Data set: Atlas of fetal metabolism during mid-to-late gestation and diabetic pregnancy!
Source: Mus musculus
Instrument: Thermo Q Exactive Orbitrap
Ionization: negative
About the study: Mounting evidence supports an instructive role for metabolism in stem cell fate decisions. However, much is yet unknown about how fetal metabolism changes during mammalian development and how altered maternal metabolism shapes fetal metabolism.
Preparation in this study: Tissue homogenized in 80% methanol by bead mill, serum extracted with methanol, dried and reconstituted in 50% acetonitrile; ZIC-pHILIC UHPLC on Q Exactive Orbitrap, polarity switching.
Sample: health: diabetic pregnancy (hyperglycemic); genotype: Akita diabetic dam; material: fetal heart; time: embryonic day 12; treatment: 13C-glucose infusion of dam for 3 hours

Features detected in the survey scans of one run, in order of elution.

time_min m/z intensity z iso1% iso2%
1.57 449.148 1.1e7 1 24 4
1.57 241.216 4.0e6 1 15 -
1.57 269.211 3.0e6 1 18 -
1.57 299.258 2.6e6 1 17 -
1.57 213.185 2.4e6 - - -
1.57 166.053 2.3e6 - - -
1.57 255.218 2.3e6 - - -
1.57 280.276 1.5e6 - - -
1.57 280.215 1.5e6 - - -
1.57 400.305 1.4e6 1 21 -
1.57 248.079 1.4e6 2 19 -
1.57 283.214 1.4e6 1 19 -
1.57 298.237 1.3e6 1 19 -
1.57 255.122 1.3e6 1 20 -
1.57 283.135 8.4e5 - - -
1.57 311.222 8.2e5 - - -
1.57 239.200 7.8e5 - - -
1.57 283.191 7.2e5 - - -
1.57 295.227 6.7e5 - - -
1.57 283.228 6.1e5 - - -
1.57 255.202 6.0e5 - - -
1.57 267.232 5.9e5 - - -
1.57 313.237 5.9e5 - - -
1.57 536.503 5.8e5 - - -
1.57 241.180 5.6e5 - - -
1.57 225.185 5.4e5 - - -
1.57 356.280 5.3e5 - - -
1.57 239.128 4.9e5 - - -
1.57 280.329 4.4e5 - - -
1.57 614.542 4.4e5 - - -
1.57 485.170 4.2e5 - - -
1.57 397.225 4.2e5 - - -
1.57 641.571 3.9e5 - - -
1.57 373.168 3.8e5 - - -
1.57 280.289 3.8e5 - - -
1.57 256.283 3.8e5 - - -
1.57 790.521 3.7e5 - - -
1.57 297.046 3.3e5 - - -
1.57 281.140 3.3e5 - - -
1.57 211.169 3.1e5 - - -
1.57 417.321 3.1e5 - - -
1.57 235.133 3.0e5 - - -
1.57 257.212 3.0e5 - - -
1.57 463.164 2.9e5 - - -
1.57 373.258 2.6e5 - - -
1.57 91.020 2.6e5 - - -
1.57 233.154 2.6e5 - - -
1.57 484.992 2.4e5 - - -
1.57 307.193 2.4e5 - - -
1.61 280.264 2.7e8 1 19 2
1.61 278.248 3.1e7 1 20 6
1.61 199.169 6.5e6 1 14 -
1.61 282.279 6.4e6 - - -
1.61 205.158 6.2e6 1 15 -
1.61 385.177 3.8e6 1 24 10
1.61 239.059 3.2e6 - - -
1.61 185.153 2.8e6 1 13 -
1.61 435.140 2.5e6 2 56 -
1.61 255.275 2.1e6 1 19 -
1.61 255.184 2.0e6 1 25 -
1.61 385.164 2.0e6 1 22 -
1.61 271.227 1.9e6 1 19 -
1.61 324.253 1.7e6 1 28 -
1.61 355.167 1.6e6 1 20 -
1.61 294.243 1.3e6 1 20 -
1.61 308.295 1.0e6 - - -
1.61 227.237 9.8e5 - - -
1.61 269.139 8.3e5 - - -
1.61 197.153 6.8e5 - - -
1.61 70.066 6.1e5 - - -
1.61 412.188 5.9e5 - - -
1.61 255.197 5.5e5 - - -
1.61 183.138 4.6e5 - - -
1.61 299.025 4.5e5 - - -
1.61 371.279 4.1e5 - - -
1.61 241.071 4.1e5 - - -
1.61 255.172 3.1e5 - - -
1.61 845.570 3.0e5 - - -
1.61 285.242 2.8e5 - - -
1.61 243.196 2.7e5 - - -
1.61 235.169 2.5e5 - - -
1.61 429.154 2.5e5 - - -
1.66 254.248 1.2e7 1 20 -
1.66 171.138 4.8e6 1 12 -
1.66 296.258 3.3e6 1 18 -
1.66 342.264 3.0e6 1 19 -
1.66 265.107 2.1e6 1 16 -
1.66 292.227 1.8e6 1 20 -
1.66 253.144 8.8e5 - - -
1.66 226.217 8.1e5 - - -
1.66 211.133 7.3e5 - - -
1.66 223.027 6.9e5 - - -
1.66 213.148 6.9e5 - - -
1.66 255.178 5.2e5 - - -
1.66 276.233 5.1e5 - - -
1.66 145.049 4.3e5 - - -
1.66 394.143 4.1e5 - - -
1.66 340.248 3.8e5 - - -
1.66 285.206 3.7e5 - - -
1.66 743.252 3.2e5 - - -
1.66 412.175 3.1e5 - - -
1.66 524.297 3.0e5 - - -
1.66 372.274 2.9e5 - - -
1.66 229.180 2.9e5 - - -
1.66 277.165 2.8e5 - - -
1.66 373.294 2.4e5 - - -
1.71 157.122 1.9e7 1 9 -
1.71 417.154 7.6e6 1 24 4
1.71 312.253 2.4e6 1 16 -
1.71 314.269 2.2e6 1 22 -
1.71 310.238 1.5e6 1 17 -
1.71 155.106 1.2e6 - - -
1.71 401.159 1.1e6 1 26 -
1.71 406.127 1.0e6 3 57 -
1.71 308.222 7.1e5 - - -
1.71 371.122 5.7e5 2 53 -
1.71 169.122 5.2e5 - - -
1.71 500.276 5.2e5 1 31 -
1.71 199.133 4.9e5 - - -
1.71 280.201 4.7e5 - - -
1.71 306.206 3.8e5 - - -
1.71 545.676 3.7e5 2 54 -
1.71 283.201 3.5e5 - - -
1.71 604.323 3.1e5 - - -
1.71 609.695 2.9e5 2 49 -
1.71 334.596 2.7e5 - - -
1.71 85.028 2.6e5 - - -
1.71 324.217 2.6e5 - - -
1.71 816.537 2.5e5 - - -
1.75 143.106 2.9e7 1 7 -
1.75 165.039 5.7e6 - - -
1.75 280.210 1.7e6 - - -
1.75 233.076 1.7e6 2 17 -
1.75 584.355 5.8e5 - - -
1.75 227.128 4.6e5 - - -
1.75 467.159 4.3e5 - - -
1.75 166.039 4.2e5 - - -
1.75 198.185 3.7e5 - - -
1.75 167.036 3.4e5 - - -
1.75 580.323 3.3e5 - - -
1.75 326.232 3.1e5 - - -
1.75 480.308 3.1e5 - - -
1.75 280.393 3.0e5 - - -
1.75 321.090 2.7e5 - - -
1.75 452.277 2.5e5 - - -
1.80 148.951 4.2e6 - - -
1.80 163.075 3.9e6 - - -
1.80 328.248 1.4e6 1 16 -
1.80 556.323 1.3e6 1 34 -
1.80 141.091 7.7e5 - - -
1.80 185.117 6.2e5 - - -
1.80 202.053 4.5e5 - - -
1.80 433.149 4.5e5 - - -
1.80 242.175 4.3e5 - - -
1.80 498.180 4.2e5 - - -
1.80 99.044 4.0e5 - - -
1.80 162.018 3.3e5 - - -
1.80 307.211 3.1e5 - - -
1.80 201.148 3.0e5 - - -
1.80 393.276 2.9e5 - - -
1.80 74.582 2.8e5 - - -
1.80 582.339 2.8e5 - - -
1.80 155.070 2.5e5 - - -
1.85 129.091 1.2e7 1 7 -
1.85 239.175 1.5e6 - - -
1.85 431.133 1.4e6 1 20 -
1.85 232.068 8.8e5 - - -
1.85 170.117 6.1e5 - - -
1.85 253.071 5.6e5 - - -
1.85 341.279 5.2e5 - - -
1.85 540.190 4.4e5 - - -
1.85 213.112 4.1e5 - - -
1.89 335.112 1.7e7 2 35 -
1.89 671.230 1.3e7 1 37 11
1.89 336.110 1.2e6 - - -
1.89 171.101 1.1e6 - - -
1.89 415.139 1.1e6 - - -
1.89 280.318 7.8e5 1 20 -
1.89 255.279 6.1e5 - - -
1.89 227.176 5.4e5 - - -
1.89 341.111 4.9e5 - - -
1.89 165.018 4.8e5 - - -
1.89 283.319 4.8e5 - - -
1.89 313.118 3.7e5 - - -
1.89 187.133 2.9e5 - - -
1.89 136.039 2.8e5 - - -
1.89 299.269 2.8e5 - - -
1.94 322.122 2.5e7 1 16 4
1.94 509.665 1.4e7 2 54 -
1.94 190.144 1.2e7 1 8 -
1.94 339.441 1.0e7 3 55 -
1.94 129.054 6.5e6 - - -
1.94 356.614 2.9e6 2 31 -
1.94 350.097 1.5e6 - - -
1.94 270.124 1.5e6 - - -
1.94 348.602 1.4e6 - - -
1.94 353.777 1.2e6 - - -
1.94 207.011 1.1e6 - - -
1.94 188.037 1.1e6 - - -
1.94 714.236 8.4e5 - - -
1.94 244.145 8.2e5 - - -
1.94 127.075 7.2e5 - - -
1.94 172.133 6.5e5 - - -
1.94 347.429 6.0e5 - - -
1.94 199.096 5.1e5 - - -
1.94 300.181 5.0e5 - - -
1.94 343.441 4.4e5 - - -
1.94 164.977 4.3e5 - - -
1.94 271.191 3.4e5 - - -
1.94 522.497 3.4e5 3 77 -
1.94 187.096 3.4e5 - - -
1.94 169.086 3.3e5 - - -
1.94 145.085 3.2e5 - - -
1.94 149.059 2.8e5 - - -
1.94 311.076 2.8e5 - - -
1.94 391.621 2.5e5 - - -
1.94 334.104 2.4e5 - - -
1.99 348.101 6.9e7 3 34 -
1.99 115.075 2.4e7 - - -
1.99 135.044 2.1e7 1 8 -
1.99 522.655 1.2e7 2 59 -
1.99 199.144 1.2e7 1 10 -
1.99 455.811 1.1e7 3 82 -
1.99 349.104 7.0e6 - - -
1.99 465.139 2.6e6 - - -
1.99 697.210 2.0e6 1 47 -
1.99 112.984 1.8e6 - - -
1.99 275.068 1.7e6 - - -
1.99 185.071 1.6e6 - - -
1.99 254.115 1.4e6 - - -
1.99 408.638 1.2e6 - - -
1.99 157.085 1.1e6 - - -
1.99 202.107 1.1e6 - - -
1.99 181.133 8.3e5 - - -
1.99 113.059 8.2e5 - - -
1.99 243.159 7.1e5 - - -
1.99 257.175 6.0e5 - - -
1.99 397.467 5.6e5 3 107 -
1.99 283.118 5.1e5 - - -
1.99 185.080 5.0e5 - - -
1.99 139.075 4.7e5 - - -
1.99 241.144 4.5e5 - - -
1.99 159.101 3.9e5 - - -
1.99 261.134 3.9e5 - - -
1.99 173.117 3.9e5 - - -
1.99 143.070 3.6e5 - - -
1.99 217.107 3.4e5 - - -
1.99 200.128 3.4e5 - - -
1.99 343.109 2.8e5 - - -
1.99 173.080 2.6e5 - - -
1.99 513.837 2.6e5 3 79 -
2.03 101.059 2.3e6 - - -
2.08 171.055 4.0e5 - - -
2.08 190.053 3.5e5 - - -
2.08 103.039 3.0e5 - - -
2.13 115.038 4.5e5 - - -
2.18 148.999 4.5e6 1 4 5
2.18 91.021 8.3e5 - - -
2.18 179.010 6.7e5 - - -
2.28 121.043 4.4e6 - - -
2.28 166.053 3.2e6 1 7 -
2.28 121.031 2.5e6 - - -
2.28 186.112 3.9e5 1 11 -
2.33 121.028 4.5e8 1 8 -
2.33 77.038 1.2e6 - - -
2.33 176.037 2.7e5 - - -
2.44 121.012 3.9e6 1 11 -
2.44 121.023 2.7e6 1 7 -
2.44 121.021 8.2e5 1 9 -
2.49 120.991 1.3e6 - - -
2.49 117.054 6.5e5 - - -
2.49 154.997 5.7e5 - - -
2.49 125.034 2.4e5 - - -
2.54 121.015 1.6e6 - - -
2.54 121.035 6.4e5 - - -
2.59 121.064 1.2e6 - - -
2.59 121.047 1.0e6 - - -
2.59 87.044 9.2e5 - - -
2.59 121.019 8.2e5 1 9 -
2.59 121.038 6.5e5 - - -
2.64 122.031 2.1e7 - - -
2.64 121.025 7.8e6 - - -
2.64 121.041 3.0e6 1 10 -
2.64 120.993 2.1e6 1 7 -
2.75 121.036 5.4e5 - - -
2.80 85.028 3.3e5 - - -
2.91 166.053 3.5e6 - - -
2.91 217.003 4.1e5 1 5 28
2.96 133.990 4.0e5 - - -
2.96 138.018 2.7e5 1 7 -
3.28 111.018 1.1e6 1 8 -
3.28 437.212 3.7e5 1 19 4
3.33 87.007 7.0e5 1 11 -
3.39 218.102 5.2e6 1 9 1
3.44 73.028 4.8e5 1 4 -
3.60 130.049 3.6e5 1 7 4
3.65 134.046 1.2e6 1 6 -
3.65 166.017 1.2e6 1 5 9
3.65 190.071 2.7e5 1 16 9
3.70 103.039 8.2e6 1 5 1
3.70 385.617 8.1e5 2 41 -
3.70 164.070 6.0e5 - - -
3.76 89.023 1.6e6 - - -
3.81 92.033 2.1e6 - - -
3.81 181.049 8.4e5 1 10 -
3.81 196.027 3.8e5 1 7 5
3.91 89.023 4.0e7 - - -
3.91 178.017 1.4e6 1 6 4
3.91 160.060 4.6e5 - - -
3.97 92.033 2.6e7 1 0 1
3.97 164.070 2.9e6 1 9 -
3.97 89.031 7.4e5 - - -
3.97 89.001 4.3e5 1 12 9
3.97 89.033 3.1e5 - - -
4.02 89.023 7.3e7 1 0 10
4.02 772.242 2.9e5 1 40 16
4.07 90.026 9.8e6 1 0 4
4.07 89.032 9.3e5 1 13 41
4.07 187.041 5.5e5 1 23 20
4.07 190.051 3.6e5 1 16 9
4.07 92.043 3.4e5 - - -
4.07 89.045 2.7e5 - - -
4.13 89.014 7.0e5 - - -
4.13 89.000 3.2e5 - - -
4.18 89.023 6.8e7 1 0 11
4.18 360.070 6.0e5 1 16 -
4.23 92.033 2.2e7 1 0 -
4.23 135.065 1.4e6 1 5 -
4.29 89.023 5.0e7 - - -
4.29 373.112 4.1e5 3 68 -
4.29 91.038 3.0e5 - - -
4.34 89.032 5.8e5 - - -
4.39 715.220 4.7e6 1 39 13
4.39 152.001 1.1e6 1 4 3
4.39 336.110 8.5e5 - - -
4.45 92.033 1.6e7 - - -
4.50 509.665 9.0e5 2 56 -
4.50 128.034 8.1e5 1 8 4
4.50 306.057 3.2e5 1 17 -
4.55 335.112 1.2e7 2 37 -
4.55 339.441 6.5e6 3 57 -
4.55 336.611 3.7e5 - - -
4.55 217.082 3.6e5 1 21 17
4.60 130.086 5.3e6 1 7 -
4.60 531.660 2.1e6 2 59 -
4.60 470.676 2.7e5 2 51 -
4.71 429.107 3.5e5 1 17 -
4.76 322.122 7.6e6 1 15 4
4.76 366.112 1.2e6 1 17 7
4.76 243.137 5.8e5 - - -
4.76 202.107 2.5e5 1 13 -
4.76 155.008 2.4e5 1 15 -
4.81 341.857 9.6e5 2 28 -
4.81 244.145 3.2e5 1 18 -
4.86 455.811 3.0e6 3 78 -
4.86 341.606 1.2e6 2 42 -
4.86 706.215 6.2e5 2 82 -
4.86 178.071 5.9e5 1 7 -
4.92 146.044 2.2e6 1 6 70
5.07 203.081 1.5e6 1 11 -
5.07 566.156 4.2e5 1 25 -
5.07 353.777 3.9e5 3 54 -
5.07 124.990 3.4e5 - - -
5.07 758.226 2.7e5 1 36 13
5.12 356.614 6.5e5 2 37 -
5.23 199.036 3.0e7 1 6 1
5.23 399.081 8.7e6 1 11 3
5.23 428.883 8.3e5 2 69 -
5.23 429.134 8.0e5 2 38 -
5.23 572.180 4.0e5 3 87 -
5.23 880.769 3.4e5 2 105 -
5.28 421.063 3.8e5 1 10 -
5.33 391.063 2.5e6 1 12 4
5.33 221.018 3.7e5 1 6 -
5.38 191.018 1.1e7 1 7 1
5.38 129.018 4.4e6 1 5 1
5.38 383.045 1.2e6 1 13 3
5.38 410.124 3.4e5 1 15 -
5.38 632.171 2.9e5 - - -
5.44 242.077 3.9e5 1 10 -
5.49 171.065 3.5e5 1 8 -
5.54 116.070 3.8e6 1 5 -
5.54 187.096 6.1e5 1 11 -
5.54 516.160 2.5e5 2 96 -
5.59 166.053 2.9e6 - - -
5.59 376.117 9.0e5 1 16 4
5.59 243.061 4.0e5 1 10 -
5.64 516.411 3.3e5 2 44 -
5.70 409.117 3.7e5 - - -
5.75 295.078 2.0e6 1 10 9
5.75 180.015 2.9e5 1 6 10
5.80 323.073 8.2e5 1 12 9
5.86 179.034 9.7e5 1 10 7
5.91 180.032 1.4e6 1 5 4
5.97 114.055 5.6e6 1 6 1
5.97 270.065 3.3e5 - - -
5.97 202.047 3.0e5 1 9 -
5.97 391.153 2.6e5 1 20 -
6.02 180.065 2.2e6 1 9 -
6.02 151.060 2.5e5 1 9 -
